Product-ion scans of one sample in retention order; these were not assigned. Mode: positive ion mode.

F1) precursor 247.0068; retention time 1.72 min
m/z 187.0023, abundance 53 | m/z 186.9284, abundance 58 | m/z 171.9044, abundance 51 | m/z 168.9918, abundance 32 | m/z 168.9176, abundance 34 | m/z 159.0080, abundance 100 | m/z 153.8925, abundance 21 | m/z 143.9847, abundance 42 | m/z 143.0132, abundance 62 | m/z 125.0013, abundance 20

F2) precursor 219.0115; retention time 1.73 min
m/z 219.0132, abundance 15 | m/z 205.9739, abundance 6 | m/z 176.9789, abundance 12 | m/z 161.9151, abundance 5 | m/z 159.0067, abundance 100 | m/z 158.9537, abundance 12 | m/z 143.9829, abundance 42 | m/z 140.9970, abundance 11 | m/z 97.0075, abundance 6 | m/z 87.9997, abundance 6

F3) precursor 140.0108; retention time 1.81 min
m/z 125.0035, abundance 7 | m/z 124.9662, abundance 12 | m/z 122.9559, abundance 7 | m/z 101.9955, abundance 8 | m/z 99.0044, abundance 73 | m/z 97.0073, abundance 100 | m/z 90.9840, abundance 6 | m/z 80.9988, abundance 8 | m/z 78.9964, abundance 22 | m/z 71.8924, abundance 9

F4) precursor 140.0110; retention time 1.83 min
m/z 124.9644, abundance 16 | m/z 123.9737, abundance 10 | m/z 119.0113, abundance 6 | m/z 99.0031, abundance 41 | m/z 97.0072, abundance 100 | m/z 96.0023, abundance 8 | m/z 88.9920, abundance 22 | m/z 80.9899, abundance 11 | m/z 78.9988, abundance 16 | m/z 78.9618, abundance 6

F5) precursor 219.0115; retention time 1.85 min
m/z 219.0109, abundance 23 | m/z 166.9906, abundance 11 | m/z 161.9942, abundance 6 | m/z 159.0070, abundance 100 | m/z 158.9555, abundance 28 | m/z 143.9841, abundance 58 | m/z 142.9722, abundance 7 | m/z 132.9475, abundance 6 | m/z 99.0022, abundance 12 | m/z 97.0059, abundance 31

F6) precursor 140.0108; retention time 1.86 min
m/z 126.9700, abundance 7 | m/z 125.0042, abundance 6 | m/z 124.9656, abundance 23 | m/z 110.0092, abundance 10 | m/z 101.9960, abundance 11 | m/z 99.0033, abundance 58 | m/z 97.0080, abundance 100 | m/z 90.9880, abundance 9 | m/z 80.9897, abundance 6 | m/z 78.9981, abundance 28

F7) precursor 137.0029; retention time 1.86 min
m/z 125.0108, abundance 8 | m/z 116.0062, abundance 9 | m/z 108.0132, abundance 7 | m/z 104.0139, abundance 82 | m/z 97.0075, abundance 14 | m/z 95.9987, abundance 94 | m/z 95.0096, abundance 100 | m/z 86.9922, abundance 71 | m/z 86.0031, abundance 24 | m/z 77.9867, abundance 12

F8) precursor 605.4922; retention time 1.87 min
m/z 575.4871, abundance 24 | m/z 566.4882, abundance 12 | m/z 545.9908, abundance 20 | m/z 545.4893, abundance 100 | m/z 536.4871, abundance 16 | m/z 319.9347, abundance 10 | m/z 247.9313, abundance 13 | m/z 188.9701, abundance 18 | m/z 170.9585, abundance 91 | m/z 152.9476, abundance 37

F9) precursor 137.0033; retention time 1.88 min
m/z 118.9927, abundance 5 | m/z 116.0053, abundance 8 | m/z 104.0171, abundance 23 | m/z 97.0031, abundance 9 | m/z 95.9991, abundance 82 | m/z 95.0097, abundance 100 | m/z 86.9927, abundance 89 | m/z 86.0020, abundance 23 | m/z 77.9871, abundance 16 | m/z 76.9981, abundance 7

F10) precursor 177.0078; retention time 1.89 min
m/z 118.0023, abundance 17 | m/z 117.0034, abundance 9 | m/z 116.0062, abundance 19 | m/z 105.0126, abundance 21 | m/z 104.0151, abundance 45 | m/z 97.0042, abundance 13 | m/z 96.0069, abundance 32 | m/z 95.0095, abundance 100 | m/z 86.9926, abundance 9 | m/z 86.0022, abundance 23

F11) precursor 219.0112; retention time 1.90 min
m/z 219.0112, abundance 16 | m/z 161.9979, abundance 7 | m/z 159.0077, abundance 100 | m/z 158.9541, abundance 16 | m/z 145.9818, abundance 6 | m/z 143.9814, abundance 26 | m/z 143.9295, abundance 9 | m/z 140.9983, abundance 12 | m/z 97.0054, abundance 10 | m/z 89.9970, abundance 7

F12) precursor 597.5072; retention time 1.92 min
m/z 565.9683, abundance 12 | m/z 538.0129, abundance 10 | m/z 537.5015, abundance 16 | m/z 529.5057, abundance 9 | m/z 528.9996, abundance 25 | m/z 528.4981, abundance 100 | m/z 520.0020, abundance 9 | m/z 519.4932, abundance 18 | m/z 170.9591, abundance 15 | m/z 154.9866, abundance 7

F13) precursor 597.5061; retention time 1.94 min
m/z 565.9664, abundance 11 | m/z 545.9571, abundance 9 | m/z 537.5005, abundance 13 | m/z 528.9988, abundance 11 | m/z 528.4969, abundance 100 | m/z 519.9908, abundance 10 | m/z 519.4872, abundance 14 | m/z 451.4907, abundance 8 | m/z 395.4825, abundance 9 | m/z 154.9844, abundance 16

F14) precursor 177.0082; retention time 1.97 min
m/z 118.0008, abundance 16 | m/z 117.0043, abundance 13 | m/z 116.0061, abundance 13 | m/z 105.0127, abundance 13 | m/z 104.0146, abundance 54 | m/z 97.0052, abundance 11 | m/z 96.0067, abundance 34 | m/z 95.0090, abundance 100 | m/z 86.9962, abundance 13 | m/z 86.0034, abundance 24

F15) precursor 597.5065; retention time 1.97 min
m/z 565.9625, abundance 13 | m/z 537.5053, abundance 21 | m/z 528.9972, abundance 10 | m/z 528.4948, abundance 100 | m/z 519.4918, abundance 29 | m/z 507.4992, abundance 17 | m/z 498.4973, abundance 13 | m/z 442.4854, abundance 10 | m/z 172.9965, abundance 13 | m/z 154.9870, abundance 12

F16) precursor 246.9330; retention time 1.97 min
m/z 189.9175, abundance 21 | m/z 187.0022, abundance 43 | m/z 186.9286, abundance 56 | m/z 171.9064, abundance 62 | m/z 168.9922, abundance 24 | m/z 168.9179, abundance 20 | m/z 159.0073, abundance 100 | m/z 153.8936, abundance 23 | m/z 143.9830, abundance 46 | m/z 143.0118, abundance 35

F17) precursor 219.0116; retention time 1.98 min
m/z 159.0070, abundance 100 | m/z 158.9531, abundance 28 | m/z 157.0105, abundance 7 | m/z 153.9745, abundance 9 | m/z 149.9999, abundance 8 | m/z 143.9822, abundance 38 | m/z 134.9580, abundance 11 | m/z 99.0030, abundance 10 | m/z 97.0078, abundance 16 | m/z 80.9950, abundance 13

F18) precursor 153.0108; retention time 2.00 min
m/z 141.0151, abundance 41 | m/z 140.9797, abundance 66 | m/z 123.0093, abundance 35 | m/z 110.0203, abundance 19 | m/z 109.0146, abundance 19 | m/z 104.9959, abundance 23 | m/z 101.0140, abundance 17 | m/z 97.0085, abundance 100 | m/z 79.0209, abundance 25 | m/z 78.9967, abundance 30

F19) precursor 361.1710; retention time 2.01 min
m/z 247.1333, abundance 44 | m/z 230.1254, abundance 10 | m/z 229.1225, abundance 100 | m/z 201.1282, abundance 16 | m/z 187.0742, abundance 11 | m/z 173.1352, abundance 11 | m/z 159.0796, abundance 10 | m/z 133.1009, abundance 10 | m/z 121.1012, abundance 15 | m/z 79.0202, abundance 66

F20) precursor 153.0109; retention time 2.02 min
m/z 141.9884, abundance 9 | m/z 141.0180, abundance 17 | m/z 140.9809, abundance 27 | m/z 123.0058, abundance 9 | m/z 122.9702, abundance 9 | m/z 118.0165, abundance 14 | m/z 104.9950, abundance 22 | m/z 101.0137, abundance 10 | m/z 97.0079, abundance 100 | m/z 78.9957, abundance 21

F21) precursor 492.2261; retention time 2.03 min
m/z 492.2257, abundance 100 | m/z 335.1674, abundance 4 | m/z 331.1786, abundance 8 | m/z 330.1720, abundance 70 | m/z 285.1120, abundance 8 | m/z 179.0951, abundance 3 | m/z 161.0617, abundance 11 | m/z 151.0772, abundance 4 | m/z 143.0512, abundance 9 | m/z 137.0611, abundance 20

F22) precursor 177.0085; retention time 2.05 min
m/z 125.0099, abundance 11 | m/z 118.0008, abundance 10 | m/z 116.0062, abundance 23 | m/z 105.0120, abundance 13 | m/z 104.0151, abundance 59 | m/z 97.0022, abundance 11 | m/z 96.0050, abundance 27 | m/z 95.0095, abundance 100 | m/z 86.9997, abundance 12 | m/z 86.0026, abundance 25

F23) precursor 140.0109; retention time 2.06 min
m/z 124.9660, abundance 16 | m/z 117.0129, abundance 23 | m/z 116.9968, abundance 17 | m/z 110.0022, abundance 9 | m/z 99.0052, abundance 91 | m/z 97.0088, abundance 100 | m/z 96.0011, abundance 9 | m/z 80.9896, abundance 12 | m/z 79.0216, abundance 11 | m/z 78.9941, abundance 18

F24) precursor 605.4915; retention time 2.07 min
m/z 566.4833, abundance 13 | m/z 546.4879, abundance 13 | m/z 545.9930, abundance 9 | m/z 545.4889, abundance 73 | m/z 247.9322, abundance 10 | m/z 188.9685, abundance 19 | m/z 170.9579, abundance 100 | m/z 155.9330, abundance 18 | m/z 152.9493, abundance 39 | m/z 137.9226, abundance 12

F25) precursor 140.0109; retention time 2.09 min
m/z 127.9545, abundance 9 | m/z 124.9653, abundance 11 | m/z 122.9716, abundance 8 | m/z 117.0135, abundance 12 | m/z 110.0122, abundance 6 | m/z 99.0040, abundance 67 | m/z 97.0073, abundance 100 | m/z 92.9763, abundance 9 | m/z 80.9915, abundance 9 | m/z 78.9958, abundance 29

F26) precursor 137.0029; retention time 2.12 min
m/z 125.0117, abundance 8 | m/z 116.0059, abundance 23 | m/z 104.0153, abundance 64 | m/z 97.0029, abundance 10 | m/z 95.9992, abundance 73 | m/z 95.0098, abundance 100 | m/z 87.9917, abundance 5 | m/z 86.9923, abundance 57 | m/z 86.0019, abundance 10 | m/z 77.9867, abundance 10

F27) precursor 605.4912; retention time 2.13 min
m/z 575.9978, abundance 9 | m/z 575.4975, abundance 19 | m/z 565.9628, abundance 13 | m/z 546.9938, abundance 9 | m/z 545.9862, abundance 15 | m/z 545.4906, abundance 96 | m/z 188.9657, abundance 19 | m/z 170.9573, abundance 100 | m/z 155.9318, abundance 13 | m/z 152.9494, abundance 27

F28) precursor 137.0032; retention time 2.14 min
m/z 125.0106, abundance 14 | m/z 104.0149, abundance 56 | m/z 99.0028, abundance 5 | m/z 97.0048, abundance 14 | m/z 95.9982, abundance 100 | m/z 95.0093, abundance 64 | m/z 87.9986, abundance 7 | m/z 86.9926, abundance 51 | m/z 86.0038, abundance 21 | m/z 77.9873, abundance 27

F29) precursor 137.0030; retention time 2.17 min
m/z 125.0103, abundance 9 | m/z 116.0060, abundance 15 | m/z 104.0152, abundance 63 | m/z 99.0065, abundance 6 | m/z 95.9994, abundance 100 | m/z 95.0092, abundance 71 | m/z 87.9275, abundance 6 | m/z 86.9928, abundance 54 | m/z 86.0027, abundance 23 | m/z 77.9876, abundance 20

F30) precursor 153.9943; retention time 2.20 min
m/z 141.9881, abundance 21 | m/z 124.9862, abundance 11 | m/z 114.0030, abundance 15 | m/z 101.0157, abundance 21 | m/z 98.0143, abundance 13 | m/z 97.0088, abundance 100 | m/z 94.0612, abundance 14 | m/z 81.0167, abundance 9 | m/z 79.0174, abundance 26 | m/z 78.9983, abundance 19

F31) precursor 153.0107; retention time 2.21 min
m/z 140.9817, abundance 13 | m/z 135.1168, abundance 15 | m/z 123.0095, abundance 20 | m/z 118.0174, abundance 13 | m/z 109.1015, abundance 17 | m/z 107.0855, abundance 18 | m/z 97.0078, abundance 100 | m/z 95.0504, abundance 27 | m/z 91.0551, abundance 32 | m/z 78.9961, abundance 20

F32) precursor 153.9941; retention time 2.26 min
m/z 141.0206, abundance 13 | m/z 134.9225, abundance 26 | m/z 119.0128, abundance 13 | m/z 118.0139, abundance 22 | m/z 111.0152, abundance 15 | m/z 101.0146, abundance 20 | m/z 97.0088, abundance 100 | m/z 90.9476, abundance 24 | m/z 79.0213, abundance 95 | m/z 78.9935, abundance 28

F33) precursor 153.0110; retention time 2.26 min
m/z 141.0165, abundance 29 | m/z 140.9808, abundance 46 | m/z 132.0128, abundance 19 | m/z 123.0091, abundance 23 | m/z 110.0187, abundance 27 | m/z 104.9959, abundance 21 | m/z 97.0082, abundance 100 | m/z 90.9797, abundance 19 | m/z 78.9959, abundance 51 | m/z 74.9326, abundance 18

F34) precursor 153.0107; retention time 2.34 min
m/z 141.9894, abundance 23 | m/z 141.0188, abundance 23 | m/z 140.9813, abundance 57 | m/z 123.0098, abundance 17 | m/z 118.0156, abundance 10 | m/z 110.0200, abundance 14 | m/z 108.9896, abundance 11 | m/z 104.9941, abundance 17 | m/z 97.0076, abundance 100 | m/z 78.9943, abundance 36

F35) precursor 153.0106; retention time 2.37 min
m/z 141.0164, abundance 100 | m/z 140.9816, abundance 65 | m/z 132.0154, abundance 34 | m/z 123.0083, abundance 31 | m/z 118.0167, abundance 44 | m/z 110.0208, abundance 43 | m/z 109.0116, abundance 84 | m/z 101.0135, abundance 40 | m/z 97.0076, abundance 100 | m/z 78.9969, abundance 52

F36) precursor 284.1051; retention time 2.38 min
m/z 231.1384, abundance 13 | m/z 213.0101, abundance 15 | m/z 195.0006, abundance 73 | m/z 176.9915, abundance 27 | m/z 153.0083, abundance 18 | m/z 134.9960, abundance 50 | m/z 116.9854, abundance 44 | m/z 105.0713, abundance 16 | m/z 98.9756, abundance 100 | m/z 79.0189, abundance 13

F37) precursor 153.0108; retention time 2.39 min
m/z 141.0191, abundance 33 | m/z 140.9803, abundance 31 | m/z 132.0150, abundance 10 | m/z 118.0150, abundance 8 | m/z 110.0185, abundance 12 | m/z 101.0146, abundance 8 | m/z 100.9480, abundance 8 | m/z 97.0075, abundance 100 | m/z 79.0225, abundance 10 | m/z 78.9953, abundance 18

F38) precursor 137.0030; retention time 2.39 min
m/z 125.0114, abundance 12 | m/z 118.9935, abundance 7 | m/z 105.0078, abundance 9 | m/z 104.0145, abundance 51 | m/z 95.9991, abundance 75 | m/z 95.0092, abundance 100 | m/z 87.9986, abundance 13 | m/z 86.9925, abundance 76 | m/z 86.0035, abundance 21 | m/z 77.9872, abundance 20

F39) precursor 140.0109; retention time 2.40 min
m/z 125.9760, abundance 9 | m/z 124.9671, abundance 23 | m/z 110.0094, abundance 16 | m/z 106.9553, abundance 7 | m/z 99.0054, abundance 90 | m/z 97.0081, abundance 100 | m/z 88.9906, abundance 9 | m/z 80.0249, abundance 9 | m/z 78.9957, abundance 13 | m/z 77.0177, abundance 10

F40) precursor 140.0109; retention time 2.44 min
m/z 125.9708, abundance 14 | m/z 124.9646, abundance 19 | m/z 119.0160, abundance 18 | m/z 99.0035, abundance 100 | m/z 97.0071, abundance 95 | m/z 90.9901, abundance 10 | m/z 80.9910, abundance 37 | m/z 79.0189, abundance 17 | m/z 78.9954, abundance 13 | m/z 78.9820, abundance 10

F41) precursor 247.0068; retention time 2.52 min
m/z 187.0030, abundance 60 | m/z 186.9273, abundance 81 | m/z 171.9046, abundance 43 | m/z 168.9944, abundance 18 | m/z 168.9181, abundance 20 | m/z 159.0077, abundance 100 | m/z 153.8945, abundance 21 | m/z 143.9824, abundance 26 | m/z 143.0113, abundance 39 | m/z 140.9957, abundance 22

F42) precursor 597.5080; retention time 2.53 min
m/z 537.5007, abundance 16 | m/z 529.0009, abundance 25 | m/z 528.4993, abundance 100 | m/z 519.4944, abundance 23 | m/z 508.0033, abundance 7 | m/z 507.5000, abundance 9 | m/z 451.4935, abundance 11 | m/z 172.9941, abundance 16 | m/z 154.9854, abundance 10 | m/z 93.0151, abundance 8

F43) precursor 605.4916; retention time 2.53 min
m/z 575.4875, abundance 23 | m/z 545.9854, abundance 27 | m/z 545.4919, abundance 100 | m/z 544.4881, abundance 19 | m/z 536.4896, abundance 18 | m/z 247.9285, abundance 13 | m/z 188.9693, abundance 20 | m/z 172.9570, abundance 10 | m/z 170.9581, abundance 96 | m/z 152.9473, abundance 28

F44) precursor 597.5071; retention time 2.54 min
m/z 565.9657, abundance 26 | m/z 537.5184, abundance 30 | m/z 529.4975, abundance 17 | m/z 528.9960, abundance 36 | m/z 528.4984, abundance 100 | m/z 519.4910, abundance 39 | m/z 507.5092, abundance 19 | m/z 451.4946, abundance 22 | m/z 170.9585, abundance 19 | m/z 154.9844, abundance 19

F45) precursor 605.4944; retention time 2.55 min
m/z 575.4922, abundance 14 | m/z 565.9758, abundance 8 | m/z 546.4846, abundance 11 | m/z 545.9886, abundance 13 | m/z 545.4911, abundance 71 | m/z 188.9705, abundance 15 | m/z 170.9577, abundance 100 | m/z 153.0203, abundance 16 | m/z 152.9467, abundance 23 | m/z 150.9534, abundance 8

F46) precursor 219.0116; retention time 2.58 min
m/z 204.1144, abundance 45 | m/z 190.0976, abundance 26 | m/z 175.0769, abundance 100 | m/z 173.1331, abundance 24 | m/z 172.0885, abundance 61 | m/z 171.0802, abundance 25 | m/z 159.0063, abundance 60 | m/z 158.0724, abundance 23 | m/z 157.0651, abundance 26 | m/z 143.9831, abundance 32

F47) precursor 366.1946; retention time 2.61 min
m/z 366.1946, abundance 72 | m/z 247.0884, abundance 23 | m/z 229.1223, abundance 20 | m/z 157.1038, abundance 100 | m/z 147.1176, abundance 29 | m/z 145.1045, abundance 28 | m/z 145.0619, abundance 17 | m/z 142.0795, abundance 47 | m/z 133.0140, abundance 17 | m/z 119.0841, abundance 25

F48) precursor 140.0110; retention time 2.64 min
m/z 131.9944, abundance 6 | m/z 124.9649, abundance 22 | m/z 120.0224, abundance 6 | m/z 117.0157, abundance 11 | m/z 109.9684, abundance 6 | m/z 99.0029, abundance 42 | m/z 97.0082, abundance 100 | m/z 96.9666, abundance 5 | m/z 88.9748, abundance 6 | m/z 79.1136, abundance 6

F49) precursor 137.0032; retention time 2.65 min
m/z 125.0090, abundance 11 | m/z 116.0048, abundance 19 | m/z 104.0151, abundance 100 | m/z 99.0049, abundance 8 | m/z 97.0014, abundance 20 | m/z 95.9993, abundance 93 | m/z 95.0089, abundance 85 | m/z 86.9935, abundance 98 | m/z 86.0033, abundance 18 | m/z 77.9885, abundance 16

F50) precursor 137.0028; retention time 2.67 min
m/z 116.0069, abundance 12 | m/z 104.0147, abundance 79 | m/z 102.9539, abundance 6 | m/z 100.0003, abundance 10 | m/z 95.9989, abundance 100 | m/z 95.0092, abundance 95 | m/z 86.9917, abundance 81 | m/z 86.0024, abundance 40 | m/z 77.9869, abundance 34 | m/z 76.9973, abundance 6

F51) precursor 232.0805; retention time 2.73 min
m/z 171.0027, abundance 63 | m/z 163.0728, abundance 47 | m/z 152.9926, abundance 100 | m/z 134.9792, abundance 66 | m/z 105.0702, abundance 68 | m/z 105.0458, abundance 62 | m/z 91.0537, abundance 72 | m/z 81.0670, abundance 66 | m/z 79.0202, abundance 62 | m/z 77.0355, abundance 67

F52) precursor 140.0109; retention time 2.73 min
m/z 125.0009, abundance 12 | m/z 110.0101, abundance 10 | m/z 106.9576, abundance 17 | m/z 102.9920, abundance 19 | m/z 101.9941, abundance 18 | m/z 99.0025, abundance 52 | m/z 97.9966, abundance 28 | m/z 97.0075, abundance 100 | m/z 96.9706, abundance 11 | m/z 78.9972, abundance 30

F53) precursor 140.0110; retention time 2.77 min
m/z 126.9826, abundance 9 | m/z 124.9962, abundance 7 | m/z 124.9653, abundance 26 | m/z 106.9527, abundance 7 | m/z 101.0047, abundance 8 | m/z 99.0025, abundance 62 | m/z 97.0084, abundance 100 | m/z 80.9920, abundance 20 | m/z 78.9949, abundance 19 | m/z 72.0814, abundance 9

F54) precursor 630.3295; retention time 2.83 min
m/z 229.1236, abundance 60 | m/z 212.1149, abundance 13 | m/z 211.1134, abundance 100 | m/z 196.0901, abundance 15 | m/z 193.1033, abundance 20 | m/z 184.1208, abundance 16 | m/z 183.1174, abundance 86 | m/z 181.1021, abundance 22 | m/z 168.0948, abundance 15 | m/z 157.1029, abundance 78

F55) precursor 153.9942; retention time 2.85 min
m/z 141.9863, abundance 12 | m/z 139.0022, abundance 33 | m/z 125.9491, abundance 20 | m/z 118.9689, abundance 15 | m/z 111.0190, abundance 13 | m/z 108.9624, abundance 18 | m/z 104.9969, abundance 14 | m/z 97.0086, abundance 87 | m/z 79.0215, abundance 100 | m/z 72.9356, abundance 16

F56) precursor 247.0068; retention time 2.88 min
m/z 187.0027, abundance 49 | m/z 186.9289, abundance 68 | m/z 171.9047, abundance 50 | m/z 168.9910, abundance 27 | m/z 168.9197, abundance 21 | m/z 159.0076, abundance 100 | m/z 153.8925, abundance 21 | m/z 143.9809, abundance 22 | m/z 143.0131, abundance 62 | m/z 125.0022, abundance 19

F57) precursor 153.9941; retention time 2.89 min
m/z 141.0212, abundance 9 | m/z 140.9825, abundance 10 | m/z 124.9862, abundance 8 | m/z 105.0012, abundance 14 | m/z 97.0088, abundance 61 | m/z 91.0047, abundance 12 | m/z 90.9441, abundance 9 | m/z 87.9059, abundance 10 | m/z 79.0207, abundance 100 | m/z 76.9230, abundance 8

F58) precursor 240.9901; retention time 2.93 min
m/z 199.9999, abundance 13 | m/z 199.0754, abundance 11 | m/z 198.9967, abundance 42 | m/z 180.9849, abundance 68 | m/z 162.9752, abundance 59 | m/z 152.9893, abundance 22 | m/z 138.9910, abundance 30 | m/z 102.9703, abundance 84 | m/z 84.9594, abundance 100 | m/z 79.0223, abundance 12

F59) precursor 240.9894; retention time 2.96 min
m/z 223.1106, abundance 16 | m/z 212.0855, abundance 15 | m/z 198.9935, abundance 27 | m/z 180.9840, abundance 71 | m/z 169.0638, abundance 26 | m/z 162.9752, abundance 53 | m/z 120.9818, abundance 22 | m/z 102.9690, abundance 18 | m/z 95.0090, abundance 16 | m/z 84.9578, abundance 100

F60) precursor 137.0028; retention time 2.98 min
m/z 125.0109, abundance 6 | m/z 116.0049, abundance 10 | m/z 104.0142, abundance 57 | m/z 97.0045, abundance 5 | m/z 95.9995, abundance 78 | m/z 95.0096, abundance 100 | m/z 86.9925, abundance 59 | m/z 86.0022, abundance 12 | m/z 77.9857, abundance 10 | m/z 74.9771, abundance 6

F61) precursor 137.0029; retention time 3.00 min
m/z 125.0084, abundance 10 | m/z 116.0064, abundance 11 | m/z 104.0150, abundance 51 | m/z 99.0064, abundance 11 | m/z 97.0031, abundance 10 | m/z 95.9986, abundance 86 | m/z 95.0096, abundance 100 | m/z 86.9932, abundance 75 | m/z 86.0035, abundance 17 | m/z 77.9881, abundance 13

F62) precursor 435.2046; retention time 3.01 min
m/z 357.1696, abundance 43 | m/z 325.1471, abundance 68 | m/z 297.1477, abundance 63 | m/z 279.1392, abundance 60 | m/z 255.1029, abundance 35 | m/z 227.1073, abundance 37 | m/z 217.1237, abundance 80 | m/z 216.1137, abundance 100 | m/z 201.0919, abundance 68 | m/z 175.0775, abundance 90

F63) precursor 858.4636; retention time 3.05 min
m/z 404.2158, abundance 6 | m/z 403.2138, abundance 28 | m/z 361.2032, abundance 7 | m/z 329.1778, abundance 6 | m/z 325.1807, abundance 29 | m/z 311.1654, abundance 16 | m/z 284.1732, abundance 18 | m/z 283.1703, abundance 100 | m/z 265.1584, abundance 17 | m/z 241.1229, abundance 12

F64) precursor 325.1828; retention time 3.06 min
m/z 283.1700, abundance 100 | m/z 265.1596, abundance 41 | m/z 241.1243, abundance 71 | m/z 240.1165, abundance 27 | m/z 225.0914, abundance 31 | m/z 223.1130, abundance 71 | m/z 222.1031, abundance 53 | m/z 208.0883, abundance 31 | m/z 186.9300, abundance 27 | m/z 159.0073, abundance 26

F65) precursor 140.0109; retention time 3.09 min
m/z 122.9748, abundance 34 | m/z 119.9971, abundance 19 | m/z 117.0145, abundance 31 | m/z 99.0052, abundance 84 | m/z 98.0039, abundance 18 | m/z 97.0090, abundance 100 | m/z 88.9909, abundance 31 | m/z 87.9981, abundance 22 | m/z 78.9980, abundance 16 | m/z 78.9772, abundance 23

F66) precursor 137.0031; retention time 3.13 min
m/z 116.0037, abundance 11 | m/z 104.0145, abundance 65 | m/z 97.0027, abundance 8 | m/z 95.9989, abundance 69 | m/z 95.0090, abundance 100 | m/z 87.9998, abundance 7 | m/z 87.9276, abundance 7 | m/z 86.9928, abundance 84 | m/z 86.0046, abundance 28 | m/z 77.9882, abundance 10

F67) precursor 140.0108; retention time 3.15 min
m/z 131.9957, abundance 21 | m/z 126.9794, abundance 26 | m/z 124.9647, abundance 23 | m/z 122.9698, abundance 24 | m/z 110.0122, abundance 40 | m/z 109.9780, abundance 15 | m/z 99.0033, abundance 23 | m/z 97.0084, abundance 100 | m/z 79.0125, abundance 16 | m/z 78.9948, abundance 17

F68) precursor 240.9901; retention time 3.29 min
m/z 198.9948, abundance 31 | m/z 180.9856, abundance 58 | m/z 170.0105, abundance 11 | m/z 162.9753, abundance 24 | m/z 152.9900, abundance 10 | m/z 138.9908, abundance 9 | m/z 134.9832, abundance 26 | m/z 120.9827, abundance 10 | m/z 102.9687, abundance 26 | m/z 84.9588, abundance 100

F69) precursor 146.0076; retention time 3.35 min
m/z 137.9243, abundance 9 | m/z 125.0116, abundance 9 | m/z 116.0069, abundance 17 | m/z 104.0125, abundance 22 | m/z 95.9984, abundance 62 | m/z 95.9354, abundance 10 | m/z 95.0086, abundance 100 | m/z 88.9103, abundance 10 | m/z 86.0011, abundance 9 | m/z 77.9874, abundance 24

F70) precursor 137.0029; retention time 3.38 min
m/z 125.0095, abundance 10 | m/z 120.9630, abundance 7 | m/z 116.0061, abundance 14 | m/z 104.0136, abundance 57 | m/z 96.9966, abundance 9 | m/z 95.9995, abundance 100 | m/z 95.0095, abundance 79 | m/z 86.9926, abundance 96 | m/z 86.0029, abundance 38 | m/z 77.9849, abundance 16

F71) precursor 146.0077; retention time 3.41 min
m/z 108.9580, abundance 17 | m/z 106.9771, abundance 12 | m/z 104.0155, abundance 38 | m/z 96.0003, abundance 55 | m/z 95.0098, abundance 100 | m/z 90.9487, abundance 11 | m/z 86.9929, abundance 45 | m/z 86.0023, abundance 23 | m/z 78.9878, abundance 11 | m/z 76.9968, abundance 12

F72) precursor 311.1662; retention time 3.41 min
m/z 311.1642, abundance 69 | m/z 250.9660, abundance 69 | m/z 235.1133, abundance 64 | m/z 232.9608, abundance 48 | m/z 195.1210, abundance 46 | m/z 190.9656, abundance 72 | m/z 179.0856, abundance 52 | m/z 172.9525, abundance 100 | m/z 165.0729, abundance 46 | m/z 76.9279, abundance 51

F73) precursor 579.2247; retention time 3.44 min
m/z 463.2196, abundance 16 | m/z 416.1507, abundance 76 | m/z 415.1439, abundance 20 | m/z 370.1455, abundance 20 | m/z 255.2119, abundance 18 | m/z 181.0499, abundance 100 | m/z 167.0712, abundance 21 | m/z 165.0557, abundance 22 | m/z 161.0593, abundance 24 | m/z 145.0678, abundance 17

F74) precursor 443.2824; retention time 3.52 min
m/z 443.2821, abundance 100 | m/z 425.2685, abundance 14 | m/z 407.2608, abundance 15 | m/z 313.2143, abundance 25 | m/z 295.2084, abundance 12 | m/z 159.1171, abundance 9 | m/z 121.0660, abundance 8 | m/z 109.0659, abundance 19 | m/z 105.0335, abundance 13 | m/z 97.0656, abundance 35

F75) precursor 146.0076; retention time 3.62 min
m/z 136.9171, abundance 14 | m/z 116.9098, abundance 11 | m/z 116.0074, abundance 52 | m/z 104.0150, abundance 96 | m/z 95.9991, abundance 86 | m/z 95.0092, abundance 100 | m/z 92.9989, abundance 10 | m/z 90.9473, abundance 17 | m/z 86.9890, abundance 32 | m/z 86.0032, abundance 31

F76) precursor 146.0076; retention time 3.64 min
m/z 134.9220, abundance 13 | m/z 116.9102, abundance 12 | m/z 116.0060, abundance 16 | m/z 107.0009, abundance 19 | m/z 104.0151, abundance 23 | m/z 96.0006, abundance 49 | m/z 95.0104, abundance 100 | m/z 86.9922, abundance 61 | m/z 72.9333, abundance 15 | m/z 70.9507, abundance 12

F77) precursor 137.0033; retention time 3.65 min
m/z 120.9613, abundance 6 | m/z 105.0016, abundance 4 | m/z 104.0132, abundance 38 | m/z 97.0033, abundance 5 | m/z 95.9987, abundance 74 | m/z 95.0090, abundance 100 | m/z 86.9922, abundance 58 | m/z 86.0031, abundance 21 | m/z 77.9880, abundance 16 | m/z 76.9958, abundance 4

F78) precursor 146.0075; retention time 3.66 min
m/z 135.9171, abundance 17 | m/z 134.9208, abundance 16 | m/z 125.0125, abundance 18 | m/z 108.9581, abundance 20 | m/z 104.0150, abundance 48 | m/z 95.9994, abundance 61 | m/z 95.0098, abundance 100 | m/z 90.9504, abundance 18 | m/z 86.9936, abundance 54 | m/z 86.0011, abundance 41

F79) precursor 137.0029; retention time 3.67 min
m/z 124.9987, abundance 6 | m/z 116.0071, abundance 7 | m/z 104.0142, abundance 41 | m/z 97.0059, abundance 6 | m/z 95.9987, abundance 52 | m/z 95.0091, abundance 100 | m/z 87.9948, abundance 6 | m/z 86.9923, abundance 52 | m/z 86.0050, abundance 33 | m/z 77.9850, abundance 8

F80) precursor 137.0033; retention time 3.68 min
m/z 125.0113, abundance 6 | m/z 120.9623, abundance 5 | m/z 116.0047, abundance 8 | m/z 104.0142, abundance 48 | m/z 95.9984, abundance 66 | m/z 95.0097, abundance 100 | m/z 87.9972, abundance 11 | m/z 86.9930, abundance 35 | m/z 86.0029, abundance 19 | m/z 77.9882, abundance 8

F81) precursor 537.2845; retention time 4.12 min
m/z 537.2908, abundance 100 | m/z 477.2703, abundance 6 | m/z 397.1411, abundance 6 | m/z 396.1982, abundance 9 | m/z 380.2011, abundance 6 | m/z 337.1768, abundance 19 | m/z 162.0203, abundance 8 | m/z 156.8445, abundance 5 | m/z 151.1138, abundance 8 | m/z 107.0886, abundance 6

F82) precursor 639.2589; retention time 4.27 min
m/z 639.2621, abundance 100 | m/z 518.2305, abundance 8 | m/z 517.2236, abundance 42 | m/z 496.5988, abundance 3 | m/z 457.2021, abundance 14 | m/z 335.1617, abundance 12 | m/z 307.1712, abundance 4 | m/z 131.0860, abundance 3 | m/z 107.0493, abundance 3 | m/z 105.0338, abundance 7

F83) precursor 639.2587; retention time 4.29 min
m/z 639.2619, abundance 100 | m/z 518.2220, abundance 10 | m/z 517.2228, abundance 30 | m/z 457.2056, abundance 8 | m/z 395.1831, abundance 4 | m/z 336.1626, abundance 4 | m/z 335.1612, abundance 12 | m/z 161.0979, abundance 4 | m/z 107.0485, abundance 5 | m/z 105.0321, abundance 7

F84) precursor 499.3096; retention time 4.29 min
m/z 241.1602, abundance 51 | m/z 213.1667, abundance 54 | m/z 185.0960, abundance 80 | m/z 173.0962, abundance 55 | m/z 169.1026, abundance 100 | m/z 157.1044, abundance 51 | m/z 145.1016, abundance 52 | m/z 123.0811, abundance 51 | m/z 105.0697, abundance 57 | m/z 95.0854, abundance 65

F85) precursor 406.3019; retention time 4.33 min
m/z 329.2865, abundance 20 | m/z 328.2853, abundance 96 | m/z 282.2812, abundance 20 | m/z 211.2053, abundance 17 | m/z 206.0856, abundance 9 | m/z 205.0857, abundance 13 | m/z 118.0869, abundance 91 | m/z 95.0873, abundance 11 | m/z 73.0803, abundance 9 | m/z 72.0796, abundance 100

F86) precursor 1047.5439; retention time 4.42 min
m/z 549.3822, abundance 21 | m/z 548.2375, abundance 54 | m/z 547.2354, abundance 48 | m/z 536.2742, abundance 38 | m/z 535.2666, abundance 100 | m/z 522.2879, abundance 29 | m/z 521.2917, abundance 40 | m/z 475.2437, abundance 34 | m/z 395.1826, abundance 21 | m/z 335.1633, abundance 28

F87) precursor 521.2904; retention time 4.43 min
m/z 521.2894, abundance 100 | m/z 381.2061, abundance 18 | m/z 321.1851, abundance 15 | m/z 281.1920, abundance 10 | m/z 211.1498, abundance 9 | m/z 197.1328, abundance 15 | m/z 161.0976, abundance 9 | m/z 157.1031, abundance 12 | m/z 145.1033, abundance 8 | m/z 105.0328, abundance 14

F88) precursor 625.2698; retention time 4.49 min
m/z 625.2683, abundance 50 | m/z 173.0951, abundance 22 | m/z 164.1155, abundance 22 | m/z 163.1074, abundance 23 | m/z 155.0188, abundance 16 | m/z 145.1016, abundance 100 | m/z 133.1017, abundance 17 | m/z 106.0353, abundance 23 | m/z 105.0665, abundance 18 | m/z 105.0336, abundance 28

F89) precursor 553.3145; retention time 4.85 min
m/z 476.3001, abundance 8 | m/z 475.2986, abundance 38 | m/z 420.2352, abundance 13 | m/z 419.2358, abundance 69 | m/z 364.1772, abundance 15 | m/z 363.1720, abundance 96 | m/z 308.1151, abundance 8 | m/z 307.1096, abundance 53 | m/z 252.0516, abundance 8 | m/z 251.0474, abundance 100

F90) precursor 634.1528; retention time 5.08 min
m/z 634.1543, abundance 100 | m/z 554.1757, abundance 4 | m/z 475.1980, abundance 5 | m/z 302.0550, abundance 4 | m/z 301.0601, abundance 4 | m/z 299.2041, abundance 5 | m/z 225.0615, abundance 6 | m/z 193.0030, abundance 4 | m/z 161.0782, abundance 5 | m/z 109.1032, abundance 4

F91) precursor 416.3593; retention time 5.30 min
m/z 339.3503, abundance 18 | m/z 338.3446, abundance 100 | m/z 321.3172, abundance 25 | m/z 303.3073, abundance 8 | m/z 254.2475, abundance 7 | m/z 149.1319, abundance 7 | m/z 109.1022, abundance 8 | m/z 97.1020, abundance 9 | m/z 83.0842, abundance 7 | m/z 79.0206, abundance 82

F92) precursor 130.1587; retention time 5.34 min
m/z 118.9652, abundance 100 | m/z 117.1510, abundance 39 | m/z 98.9624, abundance 20

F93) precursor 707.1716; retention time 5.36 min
m/z 707.1725, abundance 100 | m/z 373.1073, abundance 1 | m/z 357.0742, abundance 1 | m/z 301.0717, abundance 1 | m/z 300.0663, abundance 1 | m/z 227.0626, abundance 1 | m/z 227.0259, abundance 1 | m/z 226.0651, abundance 1 | m/z 225.0515, abundance 1 | m/z 169.0565, abundance 1

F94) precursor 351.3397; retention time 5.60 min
m/z 351.3383, abundance 100 | m/z 349.2573, abundance 5 | m/z 306.2828, abundance 9 | m/z 296.3412, abundance 11 | m/z 280.2989, abundance 6 | m/z 144.0856, abundance 7 | m/z 99.0557, abundance 13 | m/z 85.0997, abundance 9 | m/z 79.0548, abundance 8 | m/z 71.0826, abundance 7

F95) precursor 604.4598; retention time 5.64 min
m/z 604.4606, abundance 38 | m/z 437.1914, abundance 3 | m/z 322.3120, abundance 3 | m/z 298.3121, abundance 17 | m/z 283.3217, abundance 16 | m/z 282.3155, abundance 100 | m/z 159.1190, abundance 2 | m/z 157.1023, abundance 6 | m/z 147.1167, abundance 2 | m/z 119.0488, abundance 2

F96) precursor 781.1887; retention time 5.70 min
m/z 781.1938, abundance 100 | m/z 371.1007, abundance 2 | m/z 361.0281, abundance 2 | m/z 301.0644, abundance 4 | m/z 300.0645, abundance 4 | m/z 286.0138, abundance 2 | m/z 285.0067, abundance 2 | m/z 227.0339, abundance 2 | m/z 169.0525, abundance 2 | m/z 91.0579, abundance 5

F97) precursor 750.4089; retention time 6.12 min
m/z 712.3926, abundance 4 | m/z 711.3821, abundance 36 | m/z 710.3876, abundance 39 | m/z 709.3851, abundance 100 | m/z 695.3508, abundance 5 | m/z 694.3610, abundance 6 | m/z 693.3524, abundance 13 | m/z 653.3177, abundance 3 | m/z 387.2170, abundance 3 | m/z 331.1431, abundance 4

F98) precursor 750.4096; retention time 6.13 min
m/z 712.3886, abundance 3 | m/z 711.3821, abundance 24 | m/z 710.3881, abundance 36 | m/z 709.3845, abundance 100 | m/z 695.3472, abundance 5 | m/z 694.3617, abundance 6 | m/z 693.3531, abundance 17 | m/z 387.2099, abundance 5 | m/z 331.1432, abundance 5 | m/z 269.0957, abundance 3

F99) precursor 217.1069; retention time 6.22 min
m/z 217.1044, abundance 100 | m/z 175.1275, abundance 17 | m/z 158.8981, abundance 6 | m/z 150.9787, abundance 6 | m/z 144.8611, abundance 10 | m/z 130.8810, abundance 7 | m/z 121.0244, abundance 9 | m/z 94.8994, abundance 12 | m/z 92.9053, abundance 6 | m/z 80.9434, abundance 13

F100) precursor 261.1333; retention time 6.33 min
m/z 261.1303, abundance 100 | m/z 217.0623, abundance 4 | m/z 210.8881, abundance 10 | m/z 194.0143, abundance 9 | m/z 179.1079, abundance 6 | m/z 170.9903, abundance 6 | m/z 156.9622, abundance 7 | m/z 136.0738, abundance 4 | m/z 113.9474, abundance 5 | m/z 104.0239, abundance 4

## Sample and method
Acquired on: Maxis II HD Bruker q-TOF
Run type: standard
Data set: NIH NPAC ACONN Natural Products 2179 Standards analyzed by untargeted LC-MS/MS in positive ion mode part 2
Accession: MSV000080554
